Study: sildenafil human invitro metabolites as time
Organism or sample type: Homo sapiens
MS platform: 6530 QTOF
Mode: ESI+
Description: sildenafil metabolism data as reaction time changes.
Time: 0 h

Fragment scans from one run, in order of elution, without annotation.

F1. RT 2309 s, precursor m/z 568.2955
{"mzs": [100.0490, 308.9052, 253.1611, 101.0507, 409.2161, 153.0454, 144.0624, 473.2300, 318.8855, 101.0755, 199.0822, 410.7828, 444.7442, 477.1950, 383.7607, 365.1016, 294.8893, 308.7151, 541.1539, 460.4095, 100.1229, 168.9055, 319.2284, 128.9539, 336.1114, 411.8264, 453.0607, 477.8268],
 "intensities": [100, 42, 30, 28, 27, 17, 14, 13, 12, 10, 9, 8, 7, 6, 5, 5, 5, 5, 5, 5, 5, 5, 4, 4, 4, 4, 4, 4]}

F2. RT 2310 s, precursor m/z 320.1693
{"mzs": [202.9050, 100.0482, 220.9113, 133.1098, 144.9195, 174.9082, 162.8307, 128.9431, 248.8269, 130.8843, 106.0656, 125.0613, 203.9135, 101.0523, 222.0152, 103.0068, 220.9533, 130.9228, 153.9142, 222.9009, 166.8955, 157.0111, 313.8052, 155.1068, 293.7235, 212.9290, 251.8191],
 "intensities": [100, 52, 25, 16, 15, 14, 14, 12, 11, 11, 10, 8, 8, 6, 5, 5, 5, 3, 3, 3, 3, 3, 3, 3, 3, 2, 2]}

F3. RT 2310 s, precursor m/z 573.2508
{"mzs": [245.9650, 573.2446, 325.7633, 389.0284, 343.1245, 187.1185, 369.0130, 174.1365, 297.8117, 502.2290, 100.0908, 501.2265, 440.6863, 393.2542, 215.0855, 152.0648, 343.9222, 541.8065, 228.9055, 317.8234, 246.1754, 391.7679, 267.1035, 328.2925, 391.9492, 174.0539, 487.1757, 237.9045],
 "intensities": [100, 56, 29, 24, 21, 19, 16, 16, 16, 13, 13, 11, 11, 8, 8, 7, 6, 6, 6, 5, 5, 5, 5, 4, 4, 4, 4, 4]}

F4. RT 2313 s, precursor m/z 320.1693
{"mzs": [184.8934, 202.9040, 100.0498, 220.9154, 198.9336, 256.8331, 162.8307, 121.0215, 280.8956, 182.9397, 244.8907, 144.9110, 234.9107, 167.9997, 168.9359, 240.8228, 118.9199, 316.8446, 185.0548, 262.1471, 199.0178, 221.0001, 184.9764, 144.9566, 203.0475, 248.0768, 248.9160, 286.3535],
 "intensities": [100, 89, 36, 22, 20, 19, 18, 18, 15, 11, 9, 9, 8, 6, 6, 5, 5, 5, 5, 4, 4, 4, 3, 3, 3, 3, 3, 3]}

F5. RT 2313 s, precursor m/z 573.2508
{"mzs": [573.2444, 169.0936, 441.7214, 422.8130, 179.0844, 323.1097, 434.7198, 243.0345, 352.8347, 341.1252, 354.1411, 113.0278, 557.3464, 107.0849, 414.7335, 476.0577, 343.1549, 216.2576, 319.8161, 475.9355, 481.4566, 502.8669, 169.1325, 491.0965, 344.2306, 559.2148, 376.7448, 432.0735],
 "intensities": [100, 52, 41, 36, 31, 23, 18, 16, 14, 11, 11, 11, 10, 9, 9, 9, 8, 8, 8, 7, 7, 7, 7, 7, 7, 6, 6, 6]}

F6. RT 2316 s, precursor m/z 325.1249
{"mzs": [202.9077, 112.1111, 213.0789, 220.9534, 154.9196, 168.9633, 182.9320, 132.9251, 140.9565, 180.9045, 132.9823, 134.9356, 262.8852, 118.8613, 182.9595, 225.2834, 214.8481, 152.9052, 154.8670, 198.9201, 144.9143, 189.8152, 102.9377, 291.1638, 250.7616, 320.9128, 263.1656, 150.9869],
 "intensities": [100, 55, 43, 33, 28, 25, 23, 20, 18, 18, 16, 16, 16, 14, 13, 12, 12, 11, 10, 9, 9, 8, 7, 5, 4, 4, 4, 4]}

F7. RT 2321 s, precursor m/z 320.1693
{"mzs": [202.9037, 184.8960, 197.8436, 142.9457, 180.9170, 156.8640, 200.9133, 122.9492, 238.1102, 144.9118, 156.8969, 186.0881, 139.8686, 158.8867, 200.9624, 256.7332, 178.8889, 115.0656, 201.9966, 280.9161, 178.9437, 115.8652, 142.1513, 222.9257, 174.2216],
 "intensities": [100, 96, 54, 37, 37, 36, 29, 24, 20, 17, 15, 14, 13, 13, 9, 8, 7, 6, 6, 6, 5, 5, 5, 5, 5]}

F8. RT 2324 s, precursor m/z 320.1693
{"mzs": [160.9013, 100.0505, 202.9023, 171.0598, 203.2194, 116.9995, 188.9024, 184.8938, 136.9835, 109.1016, 192.9403, 154.8965, 121.0332, 115.9826, 101.0591, 199.0720, 128.9485, 258.1465, 172.0810, 231.8607, 159.9400, 190.1150, 122.9378, 146.9348, 162.9027, 202.9945, 162.1703, 161.0615],
 "intensities": [100, 80, 65, 58, 53, 50, 50, 41, 40, 37, 36, 35, 33, 30, 29, 26, 23, 23, 21, 21, 18, 18, 16, 16, 16, 15, 13, 12]}

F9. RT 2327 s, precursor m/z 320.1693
{"mzs": [202.9062, 184.8959, 152.9503, 186.9132, 185.0502, 188.8976, 278.7447, 122.9394, 101.0499, 256.8297, 128.9452, 177.0438, 115.9134, 140.9465, 220.9068, 171.0715, 134.9099, 215.8880, 111.8829, 125.0548, 159.0146, 204.9099, 182.9255, 213.8487, 129.8977, 101.0787, 140.9185, 238.7529],
 "intensities": [100, 52, 36, 33, 25, 24, 20, 20, 19, 17, 17, 16, 15, 14, 13, 12, 12, 9, 8, 7, 7, 7, 7, 7, 6, 5, 5, 5]}

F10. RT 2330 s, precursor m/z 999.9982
{"mzs": [776.7527, 771.3754, 945.2188, 776.8625, 905.8987, 919.3299, 217.0672, 777.1043, 292.1954, 463.8591, 200.1721, 340.2925, 882.4971, 605.5126, 689.6833, 374.7568, 196.1175, 377.9885, 710.3099, 389.3356, 575.6901, 982.9832, 108.8935, 160.0595, 437.2991, 492.5350, 337.0994, 218.1565],
 "intensities": [100, 23, 21, 16, 9, 7, 7, 5, 5, 5, 5, 5, 5, 5, 5, 5, 5, 5, 5, 5, 4, 4, 4, 4, 4, 4, 4, 4]}

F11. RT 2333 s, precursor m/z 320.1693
{"mzs": [184.9051, 202.9053, 176.9437, 144.9129, 130.9505, 222.0939, 147.8980, 205.8614, 190.9962, 190.8459, 198.9245, 108.8938, 100.0495, 244.8674, 130.8720, 131.9263, 177.0590, 166.0165, 204.9274, 307.0880, 225.7466, 112.8717, 304.1356, 116.9213],
 "intensities": [100, 81, 65, 58, 58, 50, 41, 37, 28, 26, 24, 23, 23, 18, 16, 12, 12, 9, 8, 7, 7, 7, 7, 7]}

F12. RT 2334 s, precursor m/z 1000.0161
{"mzs": [545.9012, 632.3534, 237.7897, 688.6504, 847.7157, 763.9192, 263.2884, 422.2635, 639.1971, 559.0494, 606.5968, 255.1214, 318.8568, 376.4542, 582.0504, 799.9667, 407.2462, 122.1535, 706.5465, 724.8314, 317.9648, 294.3325, 393.1060, 846.3760, 362.7748, 378.3559, 656.2718, 733.5342],
 "intensities": [100, 20, 15, 11, 9, 7, 7, 7, 7, 6, 6, 5, 5, 5, 5, 5, 5, 5, 5, 5, 5, 5, 5, 5, 5, 5, 5, 5]}

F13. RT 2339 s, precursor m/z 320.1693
{"mzs": [202.9025, 100.0454, 107.8811, 256.8236, 228.8698, 113.9637, 242.8488, 220.9193, 133.0576, 213.8520, 177.1048, 144.9290, 186.9186, 146.8524, 244.8734, 128.0298, 295.1628, 189.1335, 142.9715, 257.0191, 183.2285, 255.2859, 159.8495],
 "intensities": [100, 79, 66, 57, 31, 29, 23, 13, 12, 12, 9, 9, 9, 6, 6, 6, 6, 5, 5, 5, 5, 4, 4]}

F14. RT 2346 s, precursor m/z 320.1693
{"mzs": [202.9043, 144.9157, 160.0694, 144.0139, 100.0456, 128.9432, 136.9229, 118.9224, 115.8640, 188.9165, 189.9389, 280.8950, 183.9445, 184.9034, 126.9566, 130.8707, 185.0829, 109.0616, 100.0750, 220.9097, 103.0190, 189.8624, 202.8583, 202.9806, 233.7738, 118.9854, 125.0555, 172.9067],
 "intensities": [100, 76, 63, 50, 38, 36, 31, 30, 29, 28, 27, 23, 20, 18, 18, 17, 16, 15, 11, 11, 10, 10, 10, 9, 7, 6, 6, 6]}

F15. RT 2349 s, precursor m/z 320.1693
{"mzs": [202.9101, 132.9621, 184.8893, 214.8629, 220.9166, 102.0468, 183.0410, 156.8893, 236.0627, 113.8656, 244.8750, 200.9228, 102.0747, 152.9018, 276.0384, 197.8598, 139.9926, 134.9100, 182.8632, 143.0066, 125.0525, 116.0195, 201.1229, 257.8275, 111.9673, 174.8815, 131.0191, 173.0752],
 "intensities": [100, 65, 54, 35, 30, 29, 25, 22, 22, 21, 16, 15, 13, 13, 12, 12, 11, 11, 11, 10, 7, 7, 7, 6, 6, 6, 5, 5]}

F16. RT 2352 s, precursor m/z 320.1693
{"mzs": [202.9012, 169.0633, 137.9582, 200.9255, 191.8489, 144.9152, 204.8249, 147.8451, 150.9063, 176.0559, 184.9006, 224.8800, 258.8327, 161.0532, 152.9501, 152.9047, 184.9348, 104.9345, 172.8580, 204.9255, 248.8076, 257.8126, 202.9817, 131.1057, 221.1687, 147.1080, 145.9992, 224.9303],
 "intensities": [100, 40, 37, 33, 32, 32, 18, 18, 17, 16, 14, 14, 14, 14, 10, 10, 8, 8, 8, 7, 7, 6, 6, 6, 5, 5, 5, 4]}

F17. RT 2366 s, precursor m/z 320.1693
{"mzs": [113.8814, 202.9062, 220.9121, 141.8862, 144.9123, 184.8991, 191.9262, 120.9552, 140.9079, 122.9519, 220.9553, 222.0164, 122.9946, 127.9963, 141.9263, 279.9000, 294.1851, 162.9114, 233.8996, 160.9037, 212.1626],
 "intensities": [100, 80, 76, 36, 35, 31, 27, 25, 24, 21, 18, 9, 8, 8, 8, 7, 6, 6, 6, 5, 5]}

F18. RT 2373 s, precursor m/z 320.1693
{"mzs": [202.9074, 215.8674, 274.8333, 152.9496, 212.8690, 188.9014, 129.0989, 134.8956, 174.8860, 214.8521, 160.9167, 114.8782, 144.9161, 220.9174, 222.9143, 145.9995, 191.8356, 302.2597, 274.9046, 114.9856, 216.0397, 258.0848, 125.9287, 282.2048, 311.1220, 260.8696, 273.3401, 203.0882],
 "intensities": [100, 20, 17, 16, 15, 13, 12, 11, 10, 8, 7, 7, 5, 4, 3, 3, 3, 3, 2, 2, 2, 2, 2, 2, 2, 2, 2, 2]}

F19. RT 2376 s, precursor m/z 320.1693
{"mzs": [202.9012, 128.9436, 113.8972, 188.8807, 240.8442, 206.8292, 244.9501, 170.9749, 176.9104, 164.8748, 256.8238, 127.9859, 270.8100, 100.0550, 190.0774, 245.0111, 228.9148, 143.8216, 128.0230, 164.9191, 228.8796],
 "intensities": [100, 66, 47, 45, 36, 36, 32, 30, 26, 19, 16, 14, 9, 8, 7, 6, 6, 5, 4, 4, 4]}

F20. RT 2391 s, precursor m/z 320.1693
{"mzs": [202.9097, 130.8706, 188.9019, 159.8692, 144.9180, 214.8632, 178.9001, 244.8836, 182.8965, 134.9095, 150.9458, 215.8598, 256.8257, 100.0399, 156.9568, 184.8991, 178.7800, 132.9041, 113.1459, 193.0196, 215.8940, 140.9038, 203.0197, 246.8245, 140.9373, 203.8902, 133.0934, 129.8648],
 "intensities": [100, 49, 41, 36, 35, 30, 22, 20, 18, 18, 17, 14, 14, 13, 12, 12, 12, 12, 11, 9, 8, 7, 6, 6, 6, 6, 5, 4]}

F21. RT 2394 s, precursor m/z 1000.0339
{"mzs": [637.1290, 484.2242, 836.5198, 844.5305, 637.3154, 637.4392, 658.8401, 484.2929, 566.5994, 458.7106, 888.2328, 948.2259, 554.3926, 457.2742, 722.2907, 741.8523, 298.8971, 449.4248, 504.5239, 512.6959, 660.0902, 243.0934, 859.3069, 968.4543, 633.2266, 441.0179, 671.1224, 951.4016],
 "intensities": [100, 21, 14, 10, 7, 7, 6, 6, 6, 5, 5, 4, 4, 4, 4, 4, 4, 4, 4, 4, 4, 4, 4, 4, 4, 4, 4, 4]}

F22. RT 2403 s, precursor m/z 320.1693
{"mzs": [202.9074, 100.0442, 194.8477, 150.1119, 182.9088, 240.8566, 184.8932, 144.9099, 116.8718, 203.9131, 118.9139, 112.9044, 266.9366, 215.8595, 152.9030, 116.9261, 162.8417, 156.8959, 262.8659, 116.9675, 293.6964, 184.1829, 237.7853],
 "intensities": [100, 63, 48, 47, 42, 39, 38, 32, 30, 28, 26, 25, 24, 16, 15, 13, 12, 11, 9, 8, 7, 7, 6]}

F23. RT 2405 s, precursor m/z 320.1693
{"mzs": [202.9065, 194.9183, 111.8907, 174.9075, 188.9081, 165.0769, 173.8993, 134.8835, 152.8930, 144.9228, 220.9047, 214.8714, 170.8705, 156.8815, 140.9099, 220.9733, 271.1770, 287.0627, 139.8865, 294.8728, 256.0564],
 "intensities": [100, 54, 49, 46, 29, 25, 25, 25, 18, 18, 17, 12, 9, 8, 8, 7, 6, 5, 5, 5, 5]}

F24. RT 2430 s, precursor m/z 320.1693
{"mzs": [202.9093, 160.9123, 156.9040, 149.8997, 204.9206, 108.9493, 140.9534, 169.9092, 158.9160, 215.8519, 197.8583, 121.0565, 100.0465, 195.9473, 154.9090, 169.9429, 204.1911, 309.1225, 198.0524, 194.0221, 195.8793],
 "intensities": [100, 99, 50, 44, 38, 23, 22, 18, 18, 15, 15, 12, 10, 9, 6, 6, 5, 5, 5, 5, 5]}

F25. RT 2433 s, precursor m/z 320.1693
{"mzs": [202.9095, 128.8649, 120.9233, 112.0495, 204.9285, 125.0214, 132.9247, 176.8807, 232.8657, 153.9123, 206.8149, 196.8601, 220.9083, 206.8999, 186.9226, 212.0667, 120.9509, 214.8756, 128.9447, 198.9178, 196.7949, 135.0404, 121.0623, 291.2647, 135.0220, 299.7687, 232.2173],
 "intensities": [100, 38, 34, 31, 29, 22, 22, 21, 20, 19, 18, 13, 13, 11, 10, 10, 9, 8, 8, 8, 6, 5, 5, 4, 4, 4, 4]}

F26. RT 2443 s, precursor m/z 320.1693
{"mzs": [202.9038, 210.9153, 144.9361, 170.9337, 104.0150, 152.8961, 100.9635, 276.7509, 102.9967, 189.9696, 100.0411, 216.8580, 142.9565, 235.0380, 176.0303, 175.8699, 183.9057, 308.2155, 215.8552, 103.0597, 101.9473, 203.1699, 100.0841, 220.9216, 149.8703, 235.0918, 279.8601, 174.7962],
 "intensities": [100, 33, 27, 27, 26, 20, 15, 13, 11, 11, 9, 8, 8, 8, 7, 7, 6, 5, 5, 4, 4, 4, 3, 3, 3, 3, 3, 3]}

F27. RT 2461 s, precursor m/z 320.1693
{"mzs": [134.8895, 100.9279, 222.9664, 144.9381, 296.8007, 190.8527, 214.8606, 204.9437, 164.8219, 174.0981, 100.0428, 202.9022, 220.9130, 134.0989, 186.8956, 232.8616, 283.7512, 301.9041, 174.8703, 215.8644, 148.8699, 108.9591],
 "intensities": [100, 74, 55, 40, 38, 26, 25, 21, 20, 19, 18, 17, 14, 9, 9, 8, 8, 8, 6, 6, 5, 5]}

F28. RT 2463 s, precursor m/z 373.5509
{"mzs": [136.0594, 160.0788, 126.8776, 196.0961, 302.0290, 176.9600, 159.1111, 119.0419, 130.9628, 165.0692, 180.0639, 162.9180, 175.9119, 158.0571, 294.8335, 196.1548, 371.8920, 190.8536, 150.8179, 251.1591, 123.0344, 326.6609, 136.1284, 332.2806, 252.8132, 157.9012, 252.7783, 204.0275],
 "intensities": [100, 38, 37, 36, 30, 30, 26, 25, 24, 22, 21, 13, 11, 6, 6, 5, 5, 5, 4, 4, 4, 4, 4, 3, 3, 3, 3, 3]}

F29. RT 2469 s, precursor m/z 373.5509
{"mzs": [136.0599, 119.0334, 132.9509, 108.0459, 144.8689, 274.8419, 197.8417, 211.8738, 309.8002, 204.0611, 202.0621, 150.9093, 134.9528, 114.9078, 158.0596, 240.8528, 297.7630, 366.8531, 260.9522, 342.3433, 265.8957, 216.0310, 337.1208, 144.1822, 281.9725, 303.0883, 260.9142, 150.9445],
 "intensities": [100, 28, 22, 16, 15, 15, 13, 13, 11, 11, 9, 6, 6, 6, 6, 5, 5, 3, 3, 3, 2, 2, 2, 2, 2, 2, 2, 2]}

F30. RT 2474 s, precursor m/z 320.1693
{"mzs": [202.9067, 130.9059, 163.8307, 182.9040, 220.9099, 119.0022, 100.0500, 150.9569, 178.8696, 111.8915, 140.9444, 184.8831, 101.0214, 125.0612, 144.9067, 215.8694, 130.9455, 136.8534, 198.1038, 136.9153, 159.8909, 101.9643, 147.8449, 131.0515, 101.9826, 172.8553, 202.9986, 305.2047],
 "intensities": [100, 44, 37, 35, 35, 26, 23, 23, 23, 19, 18, 18, 17, 14, 13, 11, 10, 9, 8, 7, 5, 4, 4, 3, 3, 3, 3, 3]}

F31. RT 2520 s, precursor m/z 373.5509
{"mzs": [136.0609, 207.8265, 214.8658, 120.0759, 108.0417, 172.8518, 186.8422, 128.8711, 109.0362, 163.0864, 176.9993, 302.0433, 107.0274, 191.0098, 228.9178, 111.8827, 192.8629, 148.0835, 172.8997, 208.8519, 156.8860, 226.9272, 157.1489, 193.0172, 136.9299, 158.9358, 107.0612, 284.0455],
 "intensities": [100, 70, 58, 53, 46, 45, 43, 39, 34, 30, 27, 26, 26, 23, 22, 20, 18, 17, 17, 16, 15, 13, 12, 11, 11, 9, 8, 8]}

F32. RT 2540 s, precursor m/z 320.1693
{"mzs": [220.9200, 127.8558, 148.9469, 132.8926, 215.8629, 176.9054, 247.8811, 147.0538, 100.0437, 258.8299, 190.8485, 202.9000, 222.8535, 114.9525, 154.8848, 154.9064, 186.9121, 118.9173, 160.9871, 198.8837, 120.9041, 160.9005, 186.9410, 107.0079, 204.8861, 244.8827, 132.9462, 265.1052],
 "intensities": [100, 59, 57, 49, 41, 37, 34, 27, 26, 25, 25, 23, 21, 18, 17, 17, 16, 16, 15, 14, 13, 11, 9, 9, 8, 8, 8, 8]}

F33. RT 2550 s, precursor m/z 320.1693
{"mzs": [202.9153, 256.8282, 104.9845, 200.9131, 190.8475, 132.9043, 123.0509, 182.9032, 181.0775, 177.0046, 175.8126, 144.9091, 156.0710, 141.8857, 196.8471, 200.9969, 251.2698, 172.8872, 131.1204],
 "intensities": [100, 55, 46, 41, 31, 31, 28, 22, 21, 19, 15, 13, 13, 11, 11, 9, 9, 8, 6]}
